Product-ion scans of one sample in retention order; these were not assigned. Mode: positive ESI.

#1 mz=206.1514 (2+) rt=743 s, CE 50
pk 54.774 9
pk 58.065 31
pk 70.065 14
pk 84.081 40
pk 94.144 12
pk 171.502 11
pk 188.071 11
pk 206.152 100
pk 241.156 16
pk 411.727 10

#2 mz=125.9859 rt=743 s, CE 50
pk 50.415 44
pk 58.173 32
pk 72.736 37
pk 94.589 54
pk 108.045 100

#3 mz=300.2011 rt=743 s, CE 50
pk 57.784 70
pk 59.361 70
pk 89.060 100
pk 104.508 56
pk 133.661 73
pk 167.336 85

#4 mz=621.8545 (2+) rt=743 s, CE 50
pk 150.820 87
pk 155.882 88
pk 195.431 83
pk 240.487 89
pk 284.606 83
pk 392.036 87
pk 399.970 82
pk 605.863 84
pk 703.423 100
pk 1085.212 88

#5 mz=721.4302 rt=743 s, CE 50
pk 94.959 63
pk 97.029 70
pk 98.881 65
pk 290.955 77
pk 484.957 100
pk 509.695 70

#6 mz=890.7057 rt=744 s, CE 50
pk 592.493 100
pk 632.233 82
pk 808.775 90

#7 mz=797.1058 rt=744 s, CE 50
pk 797.430 100
pk 890.059 68
pk 2554.716 78

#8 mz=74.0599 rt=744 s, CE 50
pk 46.065 100
pk 74.060 5

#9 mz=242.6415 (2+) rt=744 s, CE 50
pk 58.065 63
pk 84.081 100
pk 88.039 65
pk 134.045 23
pk 153.612 22
pk 185.129 26
pk 240.170 51
pk 242.642 35
pk 306.217 36
pk 369.249 18

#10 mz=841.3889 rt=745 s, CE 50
pk 860.544 100
pk 3286.066 86
pk 5059.142 79

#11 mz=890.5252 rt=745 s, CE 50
pk 542.728 86
pk 767.445 100

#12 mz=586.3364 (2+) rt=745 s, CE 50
pk 129.102 78
pk 153.066 34
pk 157.097 40
pk 185.165 100
pk 213.159 45
pk 436.745 59
pk 583.865 39
pk 592.378 32
pk 1036.596 33
pk 1036.946 33

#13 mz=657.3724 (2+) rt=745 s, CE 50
pk 309.092 84
pk 343.959 92
pk 435.236 85
pk 482.150 90
pk 496.082 90
pk 584.441 85
pk 924.121 95
pk 955.162 100
pk 1030.304 99
pk 1278.796 98

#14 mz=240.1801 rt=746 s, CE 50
pk 61.869 95
pk 135.404 98
pk 156.063 100

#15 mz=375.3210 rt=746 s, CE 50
pk 146.035 82
pk 156.040 100
pk 174.805 82
pk 245.882 73
pk 307.152 77

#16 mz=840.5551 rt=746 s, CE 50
pk 110.071 100
pk 120.081 30
pk 129.102 29
pk 767.156 19

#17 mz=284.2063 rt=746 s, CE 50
pk 82.026 79
pk 112.716 87
pk 134.850 100
pk 144.586 80
pk 167.218 97
pk 171.416 97

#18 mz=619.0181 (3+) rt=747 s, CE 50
pk 157.175 94
pk 206.731 100

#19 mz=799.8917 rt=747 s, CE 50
pk 110.071 100
pk 130.366 39
pk 187.419 39
pk 400.163 40
pk 432.453 40

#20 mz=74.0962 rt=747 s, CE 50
pk 46.065 10
pk 74.096 100

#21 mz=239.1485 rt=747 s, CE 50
pk 50.928 21
pk 70.065 29
pk 89.059 100
pk 192.106 23

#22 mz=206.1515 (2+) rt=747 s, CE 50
pk 58.065 32
pk 70.065 12
pk 84.081 41
pk 206.151 100
pk 241.156 16
pk 333.721 14

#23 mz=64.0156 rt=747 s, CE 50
pk 43.008 71
pk 47.966 87
pk 51.799 100
pk 59.589 81

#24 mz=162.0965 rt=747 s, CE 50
pk 50.971 19
pk 72.877 17
pk 87.074 19
pk 115.088 100

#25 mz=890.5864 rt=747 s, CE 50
pk 622.543 85
pk 654.382 97
pk 767.443 100

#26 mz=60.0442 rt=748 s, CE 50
pk 42.034 3
pk 43.018 37
pk 60.044 100

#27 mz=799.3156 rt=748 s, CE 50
pk 84.081 49
pk 86.097 36
pk 110.071 100
pk 120.081 33
pk 181.181 40
pk 308.095 28
pk 454.191 26

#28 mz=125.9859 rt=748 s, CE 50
pk 84.960 77
pk 99.942 40
pk 108.045 100

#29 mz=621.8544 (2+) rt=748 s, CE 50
pk 333.193 82
pk 390.436 94
pk 429.095 85
pk 489.729 87
pk 935.106 100

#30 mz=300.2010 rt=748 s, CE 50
pk 56.554 46
pk 78.287 49
pk 89.060 100
pk 93.079 44
pk 106.307 49
pk 230.790 55
pk 252.333 49

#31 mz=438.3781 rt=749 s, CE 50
pk 59.959 80
pk 67.915 85
pk 68.954 82
pk 89.060 100

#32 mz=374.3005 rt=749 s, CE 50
pk 95.975 100

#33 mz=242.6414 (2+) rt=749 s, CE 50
pk 58.065 70
pk 84.081 100
pk 88.039 70
pk 134.044 28
pk 153.612 32
pk 240.170 59
pk 242.642 32
pk 306.217 43
pk 351.239 23
pk 369.250 24

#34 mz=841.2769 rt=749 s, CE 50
pk 428.410 66
pk 607.971 94
pk 654.370 100
pk 726.394 65
pk 743.084 64

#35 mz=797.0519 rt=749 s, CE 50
pk 481.666 100
pk 552.695 91
pk 643.156 82

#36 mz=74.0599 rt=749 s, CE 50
pk 46.065 100
pk 74.060 6

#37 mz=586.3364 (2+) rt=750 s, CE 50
pk 129.102 100
pk 141.102 78
pk 212.215 56
pk 316.342 64
pk 436.752 68
pk 546.520 67

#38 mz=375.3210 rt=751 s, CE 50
pk 140.949 92
pk 142.781 90
pk 175.211 93
pk 175.231 100
pk 366.098 96

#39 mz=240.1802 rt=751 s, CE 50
pk 104.151 100
pk 111.371 85
pk 130.377 100
pk 227.610 78

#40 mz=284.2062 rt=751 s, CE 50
pk 62.791 100
pk 62.795 83
pk 81.386 82
pk 126.055 87

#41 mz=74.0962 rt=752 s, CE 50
pk 46.065 11
pk 74.096 100

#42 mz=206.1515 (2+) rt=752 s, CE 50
pk 52.378 17
pk 58.065 28
pk 60.939 19
pk 70.065 22
pk 84.080 43
pk 87.356 18
pk 102.145 18
pk 194.069 19
pk 206.152 100

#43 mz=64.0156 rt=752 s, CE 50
pk 41.987 100
pk 48.445 100
pk 56.449 99

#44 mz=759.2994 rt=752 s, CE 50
pk 84.081 100
pk 143.048 88
pk 310.854 78
pk 687.243 85

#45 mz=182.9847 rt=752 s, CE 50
pk 50.439 95
pk 60.099 85
pk 96.362 98
pk 99.865 100
pk 105.516 86
pk 112.880 80
pk 138.933 90

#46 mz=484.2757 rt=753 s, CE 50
pk 58.065 61
pk 72.081 26
pk 84.081 70
pk 100.040 21
pk 134.934 19
pk 168.856 23
pk 425.095 23
pk 484.276 100

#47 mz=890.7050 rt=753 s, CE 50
pk 965.612 86
pk 966.010 85
pk 1103.742 100
pk 2094.944 95
pk 3582.378 99
pk 3720.356 96

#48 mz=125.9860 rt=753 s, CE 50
pk 84.960 74
pk 89.880 51
pk 108.045 100

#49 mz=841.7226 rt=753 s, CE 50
pk 529.037 92
pk 563.320 100

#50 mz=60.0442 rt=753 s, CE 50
pk 42.034 2
pk 43.018 34
pk 60.044 100

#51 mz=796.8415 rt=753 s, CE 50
pk 625.406 93
pk 693.391 100

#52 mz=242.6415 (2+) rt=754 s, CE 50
pk 58.065 59
pk 67.054 28
pk 84.081 100
pk 88.039 81
pk 134.045 39
pk 153.613 32
pk 240.171 55
pk 242.641 40
pk 306.215 32
pk 369.254 27

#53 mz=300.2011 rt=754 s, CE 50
pk 53.354 80
pk 66.414 100
pk 68.515 88
pk 74.704 87
pk 81.736 95
pk 123.267 78
pk 164.258 92

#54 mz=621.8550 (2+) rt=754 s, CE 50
pk 151.612 88
pk 166.007 79
pk 759.573 100
pk 1091.848 89

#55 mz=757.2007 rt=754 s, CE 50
pk 84.081 82
pk 86.096 39
pk 110.071 100
pk 114.078 27
pk 120.081 41
pk 194.978 28
pk 426.923 26

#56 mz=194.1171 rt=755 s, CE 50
pk 58.065 34
pk 107.049 20
pk 135.044 100
pk 194.117 49

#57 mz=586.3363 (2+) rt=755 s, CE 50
pk 124.653 90
pk 152.902 91
pk 176.962 100
pk 242.662 96

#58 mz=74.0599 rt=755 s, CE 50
pk 46.065 100
pk 74.060 6

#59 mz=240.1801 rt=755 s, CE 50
pk 70.303 100

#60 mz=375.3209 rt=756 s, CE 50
pk 101.936 100
pk 140.080 87
pk 144.891 95
pk 361.672 99

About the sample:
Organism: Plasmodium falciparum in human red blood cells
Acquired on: Thermo Orbitrap Exploris 240
Strain: PfD7-GFP
Material: red blood cells
Health: infected
Time: 8 h
Dose: 41 µM
Sample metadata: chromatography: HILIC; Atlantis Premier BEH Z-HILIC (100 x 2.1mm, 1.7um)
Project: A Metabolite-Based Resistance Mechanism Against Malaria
